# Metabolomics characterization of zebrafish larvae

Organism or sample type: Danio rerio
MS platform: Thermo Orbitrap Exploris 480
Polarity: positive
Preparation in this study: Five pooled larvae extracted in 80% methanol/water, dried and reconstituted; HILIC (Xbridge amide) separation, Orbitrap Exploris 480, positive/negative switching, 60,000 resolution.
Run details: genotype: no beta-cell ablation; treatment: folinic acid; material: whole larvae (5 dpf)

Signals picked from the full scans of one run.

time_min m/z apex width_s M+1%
2.63 848.541 8.9e4 6 -
2.63 850.547 7.8e4 6 -
2.63 537.150 7.3e4 10 -
2.63 519.139 6.6e4 5 -
2.64 355.070 3.8e5 5 28
2.64 265.253 3.3e5 7 -
2.64 720.557 1.9e5 3 -
2.64 565.558 1.8e5 6 -
2.64 241.143 1.7e5 23 -
2.64 512.031 1.2e5 3 -
2.64 337.329 1.1e5 10 -
2.64 341.153 1.0e5 3 -
2.64 331.129 9.9e4 3 -
2.64 706.541 9.8e4 4 -
2.64 248.059 9.3e4 5 -
2.64 273.135 9.1e4 15 -
2.64 343.205 9.1e4 6 -
2.64 749.588 8.2e4 5 -
2.64 223.169 8.0e4 11 -
2.64 258.998 8.0e4 8 -
2.64 637.519 7.8e4 8 -
2.64 311.233 7.6e4 3 -
2.64 458.332 7.5e4 3 -
2.65 387.079 5.1e5 5 19
2.65 295.211 1.3e5 5 -
2.65 188.165 1.1e5 4 -
2.65 312.238 8.0e4 3 -
2.65 347.335 7.5e4 13 -
2.65 336.253 7.2e4 5 -
2.65 474.074 6.7e4 5 -
2.66 270.206 7.5e4 5 -
2.66 123.055 7.4e4 16 -
2.66 276.181 6.8e4 13 -
2.67 92.950 1.9e5 8 -
2.67 100.287 1.5e5 10 -
2.67 175.148 1.3e5 6 -
2.67 554.238 1.1e5 4 -
2.67 156.077 1.0e5 6 -
2.67 861.547 8.4e4 12 -
2.67 155.154 7.0e4 11 -
2.69 450.270 4.0e5 4 26
2.69 805.690 3.5e5 15 -
2.69 878.574 3.0e5 11 45
2.69 211.169 2.5e5 6 -
2.69 356.264 2.4e5 3 -
2.69 352.091 2.3e5 5 -
2.69 852.560 2.2e5 9 44
2.69 575.504 2.1e5 8 -
2.69 193.159 2.0e5 8 -
2.69 288.181 1.9e5 10 -
2.69 862.559 1.8e5 10 48
2.69 334.223 1.7e5 4 -
2.69 317.196 1.7e5 4 -
2.69 601.519 1.7e5 12 47
2.69 227.128 1.6e5 15 -
2.69 415.232 1.6e5 3 -
2.69 890.574 1.4e5 17 -
2.69 540.199 1.4e5 6 -
2.69 144.138 1.4e5 3 -
2.69 612.636 1.3e5 17 -
2.69 462.298 1.2e5 3 -
2.69 266.173 1.1e5 5 -
2.69 302.132 9.9e4 6 -
2.69 93.061 9.7e4 5 -
2.69 203.008 9.0e4 4 -
2.69 292.157 8.6e4 3 -
2.69 680.481 8.3e4 18 -
2.69 298.186 8.2e4 4 -
2.69 100.398 8.1e4 9 -
2.69 169.076 8.0e4 6 -
2.69 346.927 7.6e4 10 -
2.70 198.185 2.9e5 4 -
2.70 279.170 2.6e5 6 -
2.70 808.548 1.6e5 9 -
2.70 222.052 1.5e5 5 -
2.70 180.175 1.4e5 3 -
2.70 279.159 1.3e5 8 -
2.70 266.033 9.0e4 3 -
2.70 208.170 8.0e4 4 -
2.70 163.148 7.3e4 3 -
2.71 230.102 6.4e5 6 11
2.71 386.117 5.2e5 5 22
2.71 284.170 2.0e5 5 -
2.71 240.144 1.5e5 6 -
2.71 538.244 1.2e5 7 -
2.71 344.073 1.1e5 4 -
2.71 400.291 1.1e5 5 -
2.71 223.118 9.2e4 4 -
2.71 342.212 8.5e4 5 -
2.72 328.197 1.1e5 5 -
2.73 526.244 1.6e5 5 -
2.73 327.232 1.1e5 5 -
2.74 364.342 5.5e5 9 24
2.74 806.694 5.4e5 14 -
2.74 329.189 4.4e5 7 -
2.74 272.132 4.2e5 7 -
2.74 346.332 4.0e5 12 -
2.74 766.562 3.6e5 14 40
2.74 577.519 3.6e5 10 33
2.74 347.316 3.5e5 7 -
2.74 408.369 2.9e5 8 -
2.74 294.101 2.7e5 3 -
2.74 478.310 2.6e5 3 -
2.74 862.632 2.6e5 14 55
2.74 314.179 2.2e5 7 -
2.74 436.254 2.0e5 4 -
2.74 804.687 1.9e5 15 -
2.74 613.640 1.9e5 14 -
2.74 87.736 1.9e5 8 -
2.74 394.099 1.9e5 3 -
2.74 191.081 1.7e5 10 -
2.74 411.126 1.7e5 3 -
2.74 372.223 1.6e5 3 -
2.74 852.605 1.6e5 3 41
2.74 285.199 1.5e5 7 -
2.74 792.577 1.5e5 13 61
2.74 221.092 1.4e5 7 -
2.74 452.395 1.4e5 7 -
2.74 235.133 1.4e5 10 -
2.74 800.617 1.3e5 10 51
2.74 682.541 1.3e5 3 -
2.74 271.991 1.3e5 5 -
2.74 706.509 1.2e5 10 -
2.74 209.154 1.2e5 15 -
2.74 824.539 1.1e5 19 -
2.74 383.006 1.1e5 5 -
2.74 896.631 1.0e5 9 -
2.74 653.427 1.0e5 5 -
2.74 496.421 1.0e5 7 -
2.74 265.180 1.0e5 12 -
2.74 338.163 1.0e5 4 -
2.74 523.372 9.2e4 7 -
2.74 690.515 9.1e4 23 -
2.74 444.316 8.9e4 5 -
2.74 391.342 8.9e4 7 -
2.74 301.213 8.9e4 3 -
2.74 631.414 8.8e4 5 -
2.74 834.717 8.5e4 16 -
2.74 327.174 8.4e4 4 -
2.74 401.217 8.4e4 3 -
2.74 538.301 8.4e4 6 -
2.74 276.144 8.2e4 12 -
2.74 223.154 8.1e4 3 -
2.74 318.227 7.8e4 3 -
2.74 277.143 7.8e4 5 -
2.74 161.096 7.7e4 13 -
2.74 574.432 7.7e4 7 -
2.74 749.533 6.8e4 11 -
2.75 651.535 6.4e5 12 44
2.75 193.143 6.4e5 5 10
2.75 862.518 6.2e5 5 53
2.75 87.625 4.4e5 5 -
2.75 188.082 4.3e5 4 -
2.75 614.643 3.9e5 14 -
2.75 750.471 3.6e5 5 37
2.75 297.036 2.9e5 4 -
2.75 388.227 2.5e5 8 27
2.75 330.192 2.5e5 5 -
2.75 503.207 2.3e5 5 25
2.75 210.170 2.1e5 5 -
2.75 778.568 2.0e5 9 49
2.75 850.518 2.0e5 4 48
2.75 888.647 1.9e5 5 67
2.75 822.594 1.9e5 3 48
2.75 237.170 1.8e5 4 -
2.75 210.185 1.7e5 7 -
2.75 218.139 1.6e5 4 -
2.75 634.418 1.6e5 3 60
2.75 416.251 1.6e5 4 -
2.75 796.512 1.5e5 4 -
2.75 750.537 1.5e5 19 -
2.75 186.112 1.4e5 5 -
2.75 720.524 1.4e5 3 -
2.75 676.500 1.4e5 4 -
2.75 290.069 1.4e5 5 -
2.75 229.191 1.3e5 4 -
2.75 313.075 1.3e5 10 -
2.75 735.661 1.2e5 5 -
2.75 663.453 1.2e5 3 -
2.75 663.770 1.2e5 3 111
2.75 492.325 1.2e5 4 -
2.75 376.233 1.2e5 5 -
2.75 274.165 1.1e5 8 -
2.75 121.966 1.1e5 12 -
2.75 334.311 1.1e5 7 -
2.75 662.484 1.1e5 10 -
2.75 216.044 1.0e5 3 -
2.75 303.290 1.0e5 8 -
2.75 620.077 1.0e5 4 -
2.75 303.180 1.0e5 3 -
2.75 295.154 1.0e5 3 -
2.75 618.458 9.6e4 12 -
2.75 242.175 9.5e4 5 -
2.75 675.440 9.4e4 7 -
2.75 353.187 9.3e4 6 -
2.75 281.086 9.2e4 5 -
2.75 649.094 9.1e4 5 131
2.75 632.474 9.0e4 7 -
2.75 328.234 8.9e4 3 -
2.75 486.354 8.4e4 9 -
2.75 460.275 8.2e4 3 -
2.75 284.207 8.2e4 3 -
2.75 473.284 7.5e4 3 -
2.75 209.117 7.3e4 6 -
2.75 613.519 6.8e4 9 -
2.75 891.579 6.4e4 7 -
2.76 259.154 3.4e5 4 -
2.76 294.155 2.1e5 5 -
2.76 174.149 2.0e5 4 -
2.76 294.191 1.4e5 3 -
2.76 532.312 1.3e5 4 -
2.76 280.049 9.9e4 5 -
2.76 338.217 8.7e4 4 -
2.76 256.191 8.2e4 4 -
2.76 277.129 6.6e4 5 -
2.78 230.175 6.8e5 3 10
2.78 159.113 4.1e5 5 -
2.78 416.155 3.0e5 5 -
2.78 215.128 1.9e5 5 -
2.78 307.071 1.9e5 3 -
2.78 281.196 1.4e5 5 -
2.78 422.238 1.3e5 3 -
2.78 201.112 1.1e5 7 -
2.78 678.443 1.1e5 5 86
2.78 149.023 1.1e5 5 -
2.78 470.296 7.8e4 3 -
2.79 92.950 2.7e5 11 -
2.79 472.281 2.0e5 5 -
2.79 556.255 1.9e5 5 46
2.79 342.249 1.7e5 5 -
2.79 165.091 1.7e5 8 -
2.79 235.913 1.6e5 9 -
2.79 463.129 1.4e5 3 -
2.79 93.062 1.3e5 10 -
2.79 305.153 1.3e5 3 -
2.79 722.439 1.3e5 4 -
2.79 219.113 1.2e5 6 -
2.79 724.454 1.2e5 5 60
2.79 693.120 1.0e5 5 83
2.79 653.547 9.8e4 23 -
2.79 864.526 9.1e4 4 -
2.79 514.323 8.9e4 3 -
2.79 213.149 8.7e4 4 -
2.79 190.090 8.1e4 6 -
2.79 184.170 6.9e4 3 -
2.79 193.108 6.6e4 3 -
2.79 708.129 6.4e4 4 80
2.80 309.052 3.5e5 4 -
2.80 302.171 3.4e5 5 -
2.80 366.202 3.3e5 4 -
2.80 876.537 3.1e5 7 58
2.80 285.221 3.0e5 4 -
2.80 348.127 2.0e5 3 -
2.80 225.112 2.0e5 5 -
2.80 245.059 1.9e5 3 -
2.80 565.139 1.7e5 4 -
2.80 552.294 1.6e5 3 -
2.80 233.915 1.5e5 10 -
2.80 448.190 1.4e5 3 -
2.80 820.476 1.2e5 4 -
2.80 363.220 1.0e5 3 -
2.80 707.795 1.0e5 3 -
2.80 208.133 9.9e4 4 -
2.80 386.276 9.5e4 7 -
2.80 366.137 9.3e4 3 -
2.80 576.338 8.0e4 3 -
2.80 176.070 7.8e4 3 -
2.80 189.123 6.4e4 3 -
2.81 222.070 2.9e5 4 -
2.81 260.149 2.2e5 6 -
2.81 296.170 1.8e5 5 -
2.81 247.111 1.4e5 3 -
2.81 428.312 1.2e5 3 -
2.81 243.123 9.9e4 5 -
2.81 145.986 7.8e4 16 -
2.81 697.454 7.1e4 6 -
2.82 536.252 4.8e5 5 26
2.82 108.056 3.4e5 6 -
2.82 620.364 1.0e5 3 -
2.82 397.110 1.0e5 3 -
2.82 719.467 9.6e4 4 -
2.82 610.395 8.2e4 3 -
2.83 257.092 6.6e5 3 16
2.83 216.159 5.2e5 3 -
2.83 286.102 4.8e5 5 -
2.83 198.149 4.8e5 3 -
2.83 298.101 4.2e5 4 -
2.83 316.112 3.3e5 3 -
2.83 315.173 2.6e5 5 -
2.83 333.173 2.3e5 6 -
2.83 801.685 2.1e5 3 46
2.83 239.103 2.0e5 6 -
2.83 547.194 1.8e5 3 -
2.83 245.138 1.8e5 3 -
2.83 288.219 1.8e5 3 -
2.83 205.159 1.7e5 3 -
2.83 752.486 1.6e5 4 39
2.83 664.390 1.5e5 3 -
2.83 334.331 1.2e5 16 -
2.83 248.095 1.1e5 6 -
2.83 780.482 1.1e5 3 -
2.83 272.259 1.1e5 3 -
2.83 204.123 9.2e4 3 -
2.83 148.039 9.1e4 15 -
2.83 510.437 8.6e4 8 -
2.83 761.303 8.3e4 3 -
2.83 272.086 7.9e4 3 -
2.83 286.138 7.3e4 3 -
2.83 254.160 7.2e4 3 -
2.83 342.212 7.0e4 3 -
2.84 299.103 6.5e5 4 -
2.84 378.358 5.4e5 12 27
2.84 324.138 3.4e5 3 -
2.84 580.147 3.2e5 3 -
2.84 422.384 3.2e5 10 31
2.84 200.164 3.0e5 3 -
2.84 287.196 3.0e5 3 -
2.84 313.148 2.9e5 3 -
2.84 759.638 2.6e5 3 -
2.84 270.191 2.3e5 4 -
2.84 358.140 2.2e5 5 -
2.84 209.138 1.9e5 3 -
2.84 268.089 1.8e5 4 -
2.84 447.132 1.6e5 3 -
2.84 459.146 1.6e5 3 -
2.84 466.410 1.6e5 12 -
2.84 207.102 1.5e5 3 -
2.84 427.355 1.3e5 2 -
2.84 612.411 1.2e5 7 -
2.84 356.132 1.1e5 3 -
2.84 476.148 1.1e5 4 -
2.84 443.170 1.1e5 3 -
2.84 297.081 1.1e5 7 -
2.84 405.357 1.0e5 8 -
2.84 71.031 9.9e4 3 -
2.84 811.669 9.9e4 3 -
2.84 304.121 9.7e4 5 -
2.84 674.439 9.2e4 3 -
2.84 299.139 9.2e4 4 -
2.84 702.471 7.4e4 3 -
2.84 398.275 7.3e4 3 -
2.86 522.237 6.5e5 4 29
2.86 705.589 5.3e5 4 43
2.86 762.529 4.7e5 19 55
2.86 839.559 4.4e5 32 -
2.86 887.563 4.2e5 23 -
2.86 361.331 4.0e5 13 31
2.86 379.300 3.5e5 4 -
2.86 361.106 3.2e5 3 -
2.86 269.071 3.2e5 3 -
2.86 529.364 2.5e5 3 -
2.86 432.250 2.4e5 3 -
2.86 731.607 2.0e5 3 -
2.86 636.423 1.8e5 5 -
2.86 223.154 1.8e5 4 -
2.86 741.591 1.7e5 3 -
2.86 331.158 1.6e5 3 -
2.86 314.218 1.3e5 5 -
2.86 253.165 1.3e5 5 -
2.86 358.111 1.3e5 5 -
2.86 812.540 1.2e5 26 -
2.86 676.455 1.2e5 6 -
2.86 358.244 1.2e5 3 -
2.86 855.577 7.9e4 6 -
2.86 310.311 7.4e4 10 -
2.87 160.133 3.5e5 3 -
2.87 500.374 2.0e5 3 -
2.87 267.180 1.6e5 3 -
2.87 328.233 1.5e5 3 -
2.87 340.233 1.4e5 3 -
2.87 622.408 1.2e5 3 -
2.87 620.392 1.1e5 5 -
2.87 471.380 1.1e5 3 -
2.87 376.223 9.9e4 6 -
2.87 606.376 9.9e4 5 -
2.87 678.471 8.9e4 4 -
2.87 228.160 7.1e4 7 -
2.87 237.123 6.8e4 6 -
2.88 457.364 6.5e5 3 -
2.88 474.357 5.6e5 4 -
2.88 556.302 5.6e5 4 20
2.88 377.157 5.3e5 3 16
2.88 358.295 4.5e5 3 -
2.88 483.379 4.5e5 3 -
2.88 278.088 4.0e5 3 -
2.88 636.359 3.9e5 3 42
2.88 508.222 3.7e5 4 -
2.88 356.280 3.2e5 3 -
2.88 528.272 3.0e5 3 -
2.88 481.364 2.9e5 3 -
2.88 489.369 2.8e5 3 33
2.88 533.326 2.8e5 4 -
2.88 666.434 2.7e5 3 30
2.88 550.350 2.6e5 3 -
2.88 448.344 2.6e5 3 -
2.88 179.078 2.5e5 3 -
2.88 614.427 2.3e5 4 39
2.88 480.278 2.1e5 3 -
2.88 548.306 2.1e5 4 -
2.88 524.335 1.8e5 3 -
